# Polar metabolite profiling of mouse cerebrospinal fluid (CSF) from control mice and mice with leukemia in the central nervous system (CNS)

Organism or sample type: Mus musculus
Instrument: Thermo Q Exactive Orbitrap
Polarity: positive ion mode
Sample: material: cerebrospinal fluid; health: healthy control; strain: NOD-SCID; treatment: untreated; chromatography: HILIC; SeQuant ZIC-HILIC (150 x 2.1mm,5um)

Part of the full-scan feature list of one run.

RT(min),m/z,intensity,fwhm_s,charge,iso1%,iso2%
3.10,123.050,1.1e6,11,-,-,-
3.10,164.082,9.5e5,21,-,-,-
3.10,112.039,9.1e5,18,-,-,-
3.10,171.149,8.3e5,27,-,-,-
3.10,115.050,8.2e5,10,-,-,-
3.10,141.102,7.3e5,22,-,-,-
3.10,355.004,6.3e5,18,-,-,-
3.10,338.087,5.8e5,22,-,-,-
3.10,431.383,5.2e5,61,-,-,-
3.10,358.112,4.9e5,14,-,-,-
3.10,306.117,4.7e5,38,-,-,-
3.10,273.107,3.7e5,143,-,-,-
3.10,321.105,3.6e5,16,-,-,-
3.10,269.076,3.4e5,46,-,-,-
3.10,328.977,3.3e5,19,-,-,-
3.10,264.107,3.2e5,32,-,-,-
3.10,295.057,3.1e5,53,-,-,-
3.10,112.076,3.1e5,29,-,-,-
3.10,289.055,3.0e5,19,-,-,-
3.10,197.044,2.8e5,18,-,-,-
3.10,210.095,2.7e5,22,-,-,-
3.10,220.190,2.3e5,10,-,-,-
3.10,241.154,1.8e5,14,-,-,-
3.10,185.055,1.7e5,6,-,-,-
3.13,243.097,2.3e6,24,-,-,-
3.13,160.097,2.2e6,16,1,7,-
3.13,184.060,1.7e6,34,-,-,-
3.13,402.211,1.4e6,16,1,23,-
3.13,299.123,1.4e6,22,1,15,-
3.13,312.070,1.2e6,18,-,-,-
3.13,284.196,1.0e6,53,1,22,-
3.13,490.109,8.9e5,19,1,25,-
3.13,142.086,8.7e5,19,-,-,-
3.13,142.620,8.0e5,24,-,-,-
3.13,86.060,7.0e5,22,-,-,-
3.13,246.169,6.8e5,29,-,-,-
3.13,237.911,5.9e5,14,-,-,-
3.13,144.102,4.3e5,46,-,-,-
3.13,164.070,4.0e5,16,-,-,-
3.13,160.087,3.9e5,32,-,-,-
3.13,141.138,3.2e5,78,-,-,-
3.13,284.232,2.5e5,19,-,-,-
3.13,309.107,2.4e5,51,-,-,-
3.13,158.154,2.3e5,43,-,-,-
3.13,341.043,2.2e5,16,-,-,-
3.13,117.138,1.9e5,11,-,-,-
3.15,244.014,4.3e5,11,-,-,-
3.15,302.123,3.2e5,25,-,-,-
3.15,324.845,3.2e5,11,-,-,-
3.15,325.102,2.5e5,48,-,-,-
3.15,268.175,2.2e5,14,-,-,-
3.18,239.039,6.0e5,24,-,-,-
3.18,184.084,2.6e5,18,-,-,-
3.18,149.013,2.6e5,19,-,-,-
3.18,248.185,2.4e5,24,-,-,-
3.18,163.086,2.4e5,42,-,-,-
3.18,238.045,2.3e5,21,-,-,-
3.18,206.092,1.9e5,37,-,-,-
3.21,162.112,8.2e5,18,-,-,-
3.21,188.091,7.7e5,103,-,-,-
3.21,322.847,2.8e5,13,-,-,-
3.21,462.078,2.6e5,14,-,-,-
3.21,280.102,2.1e5,16,-,-,-
3.23,237.086,1.9e6,19,-,-,-
3.23,335.084,1.1e6,18,-,-,-
3.23,184.108,9.4e5,18,-,-,-
3.23,181.097,4.6e5,51,-,-,-
3.23,248.112,4.4e5,46,-,-,-
3.23,103.955,3.5e5,21,-,-,-
3.23,194.092,3.5e5,53,-,-,-
3.23,186.112,3.2e5,42,-,-,-
3.23,253.118,2.8e5,32,-,-,-
3.23,284.123,2.6e5,11,-,-,-
3.23,139.039,2.5e5,90,-,-,-
3.23,119.089,1.7e5,13,-,-,-
3.23,145.097,1.6e5,8,-,-,-
3.23,269.084,1.6e5,18,-,-,-
3.26,136.087,2.2e6,26,1,8,-
3.26,283.092,2.0e6,18,1,14,-
3.26,183.076,1.5e6,64,-,-,-
3.26,192.086,1.3e6,19,-,-,-
3.26,159.076,1.3e6,32,-,-,-
3.26,324.064,1.2e6,21,-,-,-
3.26,196.108,9.9e5,32,-,-,-
3.26,157.069,9.3e5,51,-,-,-
3.26,344.097,7.0e5,19,-,-,-
3.26,256.128,4.6e5,40,-,-,-
3.26,216.050,3.8e5,13,-,-,-
3.26,261.060,3.8e5,73,-,-,-
3.26,445.159,3.6e5,22,-,-,-
3.26,262.201,3.3e5,33,-,-,-
3.26,254.065,3.3e5,91,-,-,-
3.26,164.067,3.2e5,70,-,-,-
3.26,215.055,3.0e5,37,-,-,-
3.26,205.090,2.7e5,10,-,-,-
3.26,322.055,2.6e5,8,-,-,-
3.26,201.058,2.4e5,19,-,-,-
3.26,154.990,2.3e5,24,-,-,-
3.26,131.089,2.3e5,22,-,-,-
3.26,200.164,2.1e5,18,-,-,-
3.26,174.149,1.9e5,13,-,-,-
3.29,269.112,2.0e6,54,1,15,-
3.29,314.086,8.2e5,24,-,-,-
3.29,284.076,3.4e5,35,-,-,-
3.29,276.195,3.3e5,65,-,-,-
3.29,115.123,3.1e5,129,-,-,-
3.29,334.112,3.0e5,30,-,-,-
3.29,498.041,3.0e5,35,-,-,-
3.29,252.050,2.0e5,13,-,-,-
3.29,265.129,1.9e5,8,-,-,-
3.29,260.112,1.7e5,10,-,-,-
3.29,185.064,1.7e5,18,-,-,-
3.31,210.039,8.4e5,18,-,-,-
3.31,124.087,8.3e5,116,-,-,-
3.31,152.070,3.3e5,53,-,-,-
3.31,355.144,3.2e5,21,-,-,-
3.31,108.044,3.0e5,25,-,-,-
3.31,220.108,2.5e5,32,-,-,-
3.31,174.102,2.4e5,27,-,-,-
3.31,266.122,2.4e5,19,-,-,-
3.31,325.054,2.2e5,21,-,-,-
3.34,240.086,1.3e6,35,-,-,-
3.34,116.070,1.2e6,19,-,-,-
3.34,212.102,1.0e6,24,-,-,-
3.34,242.113,3.2e5,45,-,-,-
3.34,299.086,1.9e5,13,-,-,-
3.34,170.092,1.8e5,10,-,-,-
3.37,259.128,3.6e5,27,-,-,-
3.39,257.065,5.5e5,21,-,-,-
3.39,505.980,4.1e5,27,-,-,-
3.39,410.145,3.7e5,10,-,-,-
3.39,407.182,3.0e5,13,-,-,-
3.39,380.135,2.7e5,11,-,-,-
3.39,483.076,2.7e5,27,-,-,-
3.39,126.066,2.7e5,30,-,-,-
3.39,325.119,2.6e5,14,-,-,-
3.39,468.034,2.3e5,24,-,-,-
3.39,472.914,1.7e5,14,-,-,-
3.42,170.081,2.4e6,25,1,11,-
3.42,352.140,1.7e6,13,1,16,-
3.42,294.098,8.0e5,10,-,-,-
3.42,226.118,7.9e5,46,-,-,-
3.42,264.125,6.1e5,29,-,-,-
3.42,304.102,5.8e5,111,-,-,-
3.42,351.144,5.4e5,10,-,-,-
3.42,322.129,5.1e5,10,-,-,-
3.42,426.140,5.0e5,14,-,-,-
3.42,167.074,4.8e5,24,-,-,-
3.42,199.071,4.5e5,37,-,-,-
3.42,170.044,4.4e5,33,-,-,-
3.42,429.101,4.3e5,11,-,-,-
3.42,408.166,4.0e5,10,-,-,-
3.42,362.124,4.0e5,14,-,-,-
3.42,375.108,3.8e5,10,-,-,-
3.42,420.166,3.3e5,10,-,-,-
3.42,324.108,3.1e5,27,-,-,-
3.42,366.119,2.9e5,10,-,-,-
3.42,210.087,2.8e5,57,-,-,-
3.42,254.113,2.7e5,37,-,-,-
3.42,411.177,2.4e5,13,-,-,-
3.42,397.140,2.3e5,16,-,-,-
3.42,291.088,2.2e5,8,-,-,-
3.42,271.128,2.1e5,27,-,-,-
3.42,348.128,2.0e5,8,-,-,-
3.42,382.150,1.8e5,8,-,-,-
3.44,139.086,2.1e6,21,-,-,-
3.44,353.159,1.5e6,10,-,-,-
3.44,458.129,1.1e6,10,-,-,-
3.44,430.098,9.7e5,11,-,-,-
3.44,325.128,9.7e5,10,-,-,-
3.44,300.091,9.2e5,13,-,-,-
3.44,127.081,6.8e5,24,-,-,-
3.44,292.119,6.0e5,10,-,-,-
3.44,258.096,5.8e5,51,-,-,-
3.44,457.133,5.7e5,10,-,-,-
3.44,422.976,4.9e5,59,-,-,-
3.44,271.063,4.1e5,11,-,-,-
3.44,501.168,3.7e5,11,-,-,-
3.44,374.108,3.2e5,24,-,-,-
3.44,371.060,3.1e5,13,-,-,-
3.44,255.033,3.0e5,10,-,-,-
3.44,398.108,3.0e5,16,-,-,-
3.44,340.113,2.7e5,43,-,-,-
3.44,303.070,2.6e5,38,-,-,-
3.44,910.846,2.5e5,17,-,-,-
3.44,299.094,2.4e5,13,-,-,-
3.44,157.072,2.1e5,36,-,-,-
3.44,226.180,2.1e5,16,-,-,-
3.44,280.081,1.7e5,14,-,-,-
3.47,88.076,2.4e6,33,-,-,-
3.47,208.081,2.2e6,17,-,-,-
3.47,272.060,1.0e6,13,-,-,-
3.47,207.073,8.9e5,13,-,-,-
3.47,128.083,7.8e5,13,-,-,-
3.47,127.091,6.4e5,22,-,-,-
3.47,309.098,6.0e5,11,-,-,-
3.47,143.053,5.7e5,21,-,-,-
3.47,285.124,5.6e5,10,-,-,-
3.47,337.176,4.2e5,10,-,-,-
3.47,184.181,4.1e5,107,-,-,-
